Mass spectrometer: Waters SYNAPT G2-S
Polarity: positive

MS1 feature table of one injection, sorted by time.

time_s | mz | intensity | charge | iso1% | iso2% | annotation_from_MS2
172 | 429.210 | 2.0e4 | - | - | - |
172 | 199.021 | 2.0e4 | - | - | - |
172 | 253.179 | 1.7e4 | - | - | - |
172 | 237.073 | 1.6e4 | - | - | - |
172 | 305.185 | 1.5e4 | - | - | - |
172 | 217.159 | 1.1e4 | - | - | - |
172 | 105.034 | 7.0e3 | - | - | - |
172 | 103.054 | 4.5e3 | - | - | - |
176 | 330.226 | 1.7e4 | - | - | - |
176 | 328.211 | 1.5e4 | 1 | 29 | - |
176 | 167.070 | 1.1e4 | - | - | - |
176 | 421.145 | 8.1e3 | - | - | - |
176 | 265.104 | 7.7e3 | - | - | - |
176 | 249.109 | 6.8e3 | - | - | - |
176 | 186.112 | 6.1e3 | - | - | - |
176 | 207.137 | 5.8e3 | - | - | - |
176 | 307.114 | 4.8e3 | - | - | - |
176 | 189.127 | 3.9e3 | - | - | - |
176 | 247.130 | 3.8e3 | - | - | - |
176 | 223.132 | 3.7e3 | - | - | - |
180 | 344.205 | 2.4e4 | 1 | 19 | - |
180 | 221.078 | 1.6e4 | - | - | - |
180 | 163.075 | 5.1e3 | - | - | - |
180 | 235.094 | 3.4e3 | - | - | - |
185 | 399.124 | 4.1e4 | 1 | 16 | - |
185 | 279.131 | 3.2e4 | - | - | - |
185 | 257.149 | 2.6e4 | - | - | - |
185 | 223.094 | 1.7e4 | 1 | 11 | - |
185 | 288.083 | 1.5e4 | - | - | - |
185 | 227.125 | 1.1e4 | - | - | - |
185 | 208.094 | 6.1e3 | - | - | - |
185 | 412.083 | 5.8e3 | 1 | 38 | - |
185 | 359.130 | 5.7e3 | - | - | - |
185 | 120.081 | 5.3e3 | - | - | - |
185 | 425.138 | 4.3e3 | - | - | - |
185 | 240.123 | 3.8e3 | - | - | - |
185 | 311.182 | 3.3e3 | - | - | - |
188 | 316.210 | 1.9e4 | - | - | - |
188 | 211.130 | 1.4e4 | - | - | - |
188 | 239.088 | 1.1e4 | - | - | - |
188 | 209.078 | 1.1e4 | - | - | - |
188 | 207.099 | 9.3e3 | 1 | 14 | - |
188 | 123.080 | 8.2e3 | - | - | - |
188 | 217.158 | 8.1e3 | - | - | - |
188 | 151.075 | 6.3e3 | - | - | - |
188 | 427.155 | 6.0e3 | - | - | - |
188 | 467.151 | 5.7e3 | - | - | - |
188 | 469.166 | 4.9e3 | - | - | - |
188 | 453.207 | 3.5e3 | 1 | 24 | - |
193 | 433.235 | 7.8e4 | - | - | - |
193 | 304.154 | 6.6e3 | - | - | - |
193 | 225.109 | 6.0e3 | 1 | 12 | - |
193 | 481.215 | 5.7e3 | 1 | 33 | - |
193 | 302.141 | 3.4e3 | - | - | - |
196 | 449.176 | 2.1e4 | - | - | - |
196 | 191.070 | 1.2e4 | - | - | - |
196 | 209.115 | 1.0e4 | - | - | - |
196 | 546.112 | 6.9e3 | - | - | - |
200 | 463.155 | 5.1e4 | - | - | - | C21H28NaO10+
200 | 291.130 | 2.5e4 | 1 | 16 | 20 |
200 | 247.132 | 1.7e4 | - | - | - |
200 | 287.125 | 1.3e4 | 1 | 19 | - |
200 | 269.149 | 1.3e4 | - | - | - |
200 | 201.127 | 8.4e3 | - | - | - |
200 | 187.111 | 7.3e3 | - | - | - |
200 | 407.128 | 7.0e3 | - | - | - |
200 | 311.147 | 6.6e3 | - | - | - |
200 | 465.168 | 6.2e3 | - | - | - |
200 | 219.137 | 4.1e3 | - | - | - |
200 | 173.132 | 3.9e3 | - | - | - |
205 | 345.151 | 2.3e5 | 1 | 12 | 9 |
205 | 272.185 | 1.1e5 | 1 | 14 | - |
205 | 304.211 | 1.9e4 | - | - | - |
205 | 330.226 | 1.7e4 | 1 | 19 | - |
205 | 387.160 | 9.8e3 | - | - | - |
205 | 307.114 | 4.9e3 | - | - | - |
205 | 188.070 | 4.7e3 | - | - | - |
205 | 287.145 | 4.2e3 | - | - | - |
208 | 284.185 | 7.0e4 | 1 | 16 | - |
208 | 385.145 | 3.7e4 | 1 | 16 | - |
208 | 382.186 | 4.7e3 | - | - | - |
213 | 221.078 | 6.1e3 | - | - | - |
213 | 429.184 | 4.7e3 | - | - | - |
213 | 181.086 | 4.0e3 | - | - | - |
213 | 449.177 | 3.8e3 | - | - | - |
217 | 305.185 | 2.7e4 | 1 | 22 | - |
217 | 321.180 | 2.5e4 | - | - | - |
217 | 346.221 | 1.6e4 | - | - | - |
217 | 462.231 | 1.0e4 | 1 | 25 | - |
217 | 411.198 | 3.8e3 | - | - | - |
221 | 332.242 | 2.1e4 | - | - | - |
221 | 130.050 | 7.7e3 | - | - | - |
221 | 367.135 | 6.6e3 | - | - | - |
221 | 355.172 | 4.4e3 | - | - | - |
221 | 191.106 | 4.1e3 | - | - | - |
221 | 147.077 | 3.9e3 | - | - | - |
225 | 272.185 | 6.5e3 | - | - | - |
225 | 191.143 | 4.2e3 | - | - | - |
225 | 231.136 | 3.6e3 | - | - | - |
228 | 483.145 | 6.6e4 | - | - | - |
228 | 267.121 | 3.7e4 | 1 | 14 | - |
228 | 344.242 | 2.4e4 | - | - | - |
228 | 249.111 | 7.8e3 | - | - | - |
228 | 149.096 | 4.2e3 | - | - | - |
228 | 203.106 | 3.8e3 | - | - | - |
228 | 189.091 | 3.7e3 | - | - | - |
228 | 221.117 | 3.4e3 | - | - | - |
228 | 485.152 | 3.4e3 | - | - | - |
233 | 302.195 | 9.5e3 | 1 | 18 | - |
233 | 207.100 | 8.5e3 | - | - | - |
233 | 372.236 | 7.2e3 | - | - | - |
233 | 295.187 | 7.1e3 | - | - | - |
233 | 165.054 | 5.1e3 | - | - | - |
237 | 383.129 | 3.8e4 | 1 | 15 | - |
237 | 131.049 | 3.1e4 | - | - | - | C9H7O+
237 | 103.055 | 1.9e4 | - | - | - |
237 | 233.116 | 1.1e4 | - | - | - |
237 | 481.129 | 8.9e3 | - | - | - |
237 | 137.060 | 5.1e3 | - | - | - |
241 | 425.142 | 9.7e3 | 1 | 21 | - |
241 | 251.126 | 4.7e3 | 1 | 13 | - |
241 | 185.115 | 4.6e3 | - | - | - |
241 | 354.226 | 4.5e3 | - | - | - |
245 | 273.075 | 5.1e4 | - | - | - |
245 | 269.135 | 3.7e3 | - | - | - |
253 | 265.104 | 7.0e3 | 1 | 14 | - |
253 | 326.195 | 5.4e3 | - | - | - |
257 | 370.081 | 2.9e5 | 1 | 15 | 5 |
257 | 197.080 | 4.5e4 | - | - | - |
257 | 205.070 | 1.7e4 | - | - | - |
257 | 136.076 | 1.1e4 | - | - | - |
257 | 333.129 | 8.6e3 | - | - | - |
257 | 211.093 | 7.3e3 | - | - | - |
257 | 331.162 | 7.3e3 | - | - | - |
257 | 227.058 | 6.7e3 | - | - | - |
257 | 233.075 | 4.4e3 | - | - | - |
257 | 263.066 | 4.1e3 | - | - | - |
257 | 309.180 | 3.9e3 | - | - | - |
257 | 473.232 | 3.5e3 | 1 | 29 | - |
261 | 397.145 | 4.7e3 | - | - | - |
265 | 130.065 | 5.5e4 | - | - | - | C9H8N+
265 | 274.200 | 5.1e4 | - | - | - |
265 | 355.171 | 9.1e3 | - | - | - |
265 | 409.145 | 4.6e3 | - | - | - |
265 | 221.078 | 4.1e3 | - | - | - |
270 | 293.146 | 8.4e5 | - | - | - |
270 | 271.164 | 3.1e5 | - | - | - |
270 | 130.050 | 6.0e4 | - | - | - |
270 | 254.138 | 3.7e4 | - | - | - |
270 | 129.066 | 3.2e4 | - | - | - |
270 | 147.077 | 2.9e4 | - | - | - |
270 | 328.210 | 2.9e4 | 1 | 18 | - |
270 | 125.096 | 2.3e4 | 1 | 10 | - |
270 | 295.151 | 1.3e4 | - | - | - |
270 | 253.154 | 1.0e4 | - | - | - |
270 | 267.120 | 4.0e3 | - | - | - |
273 | 369.151 | 1.6e6 | 1 | 15 | 2 |
273 | 311.148 | 1.6e5 | - | - | - | C16H23O6+
273 | 429.171 | 1.4e5 | 1 | 17 | 3 | C18H30NaO10+
273 | 385.123 | 4.8e4 | - | - | - |
273 | 135.117 | 4.2e4 | 1 | 12 | - |
273 | 265.143 | 4.2e4 | - | - | - |
273 | 107.086 | 2.7e4 | - | - | - |
273 | 153.127 | 2.4e4 | - | - | - |
273 | 193.120 | 2.3e4 | - | - | - |
273 | 247.132 | 2.2e4 | - | - | - |
273 | 275.127 | 1.9e4 | - | - | - |
273 | 283.153 | 1.8e4 | - | - | - |
273 | 391.132 | 1.4e4 | - | - | - |
273 | 184.056 | 1.2e4 | - | - | - |
273 | 149.133 | 9.4e3 | - | - | - |
273 | 445.143 | 8.4e3 | - | - | - |
273 | 249.147 | 8.3e3 | - | - | - |
273 | 253.141 | 7.7e3 | - | - | - |
273 | 272.071 | 7.6e3 | - | - | - |
273 | 257.116 | 7.3e3 | - | - | - |
273 | 231.137 | 6.7e3 | - | - | - |
273 | 301.161 | 6.1e3 | - | - | - |
273 | 105.070 | 5.9e3 | - | - | - |
273 | 177.127 | 5.8e3 | - | - | - |
273 | 118.066 | 5.8e3 | - | - | - |
273 | 123.081 | 5.2e3 | 1 | 7 | - |
273 | 195.137 | 4.9e3 | - | - | - |
273 | 163.112 | 4.5e3 | - | - | - |
273 | 159.117 | 4.5e3 | - | - | - |
273 | 219.137 | 4.4e3 | - | - | - |
273 | 223.132 | 3.8e3 | - | - | - |
273 | 147.117 | 3.6e3 | - | - | - |
273 | 165.127 | 3.5e3 | - | - | - |
278 | 233.116 | 6.4e3 | - | - | - |
281 | 303.131 | 2.5e4 | - | - | - |
281 | 203.109 | 8.7e3 | - | - | - |
281 | 223.072 | 5.0e3 | - | - | - |
281 | 387.161 | 4.3e3 | - | - | - |
285 | 168.102 | 5.3e3 | - | - | - |
285 | 235.131 | 4.4e3 | - | - | - |
290 | 369.151 | 3.9e5 | 1 | 14 | - |
290 | 311.148 | 2.6e4 | - | - | - |
290 | 193.062 | 2.0e4 | - | - | - |
290 | 286.200 | 1.8e4 | 1 | 16 | - |
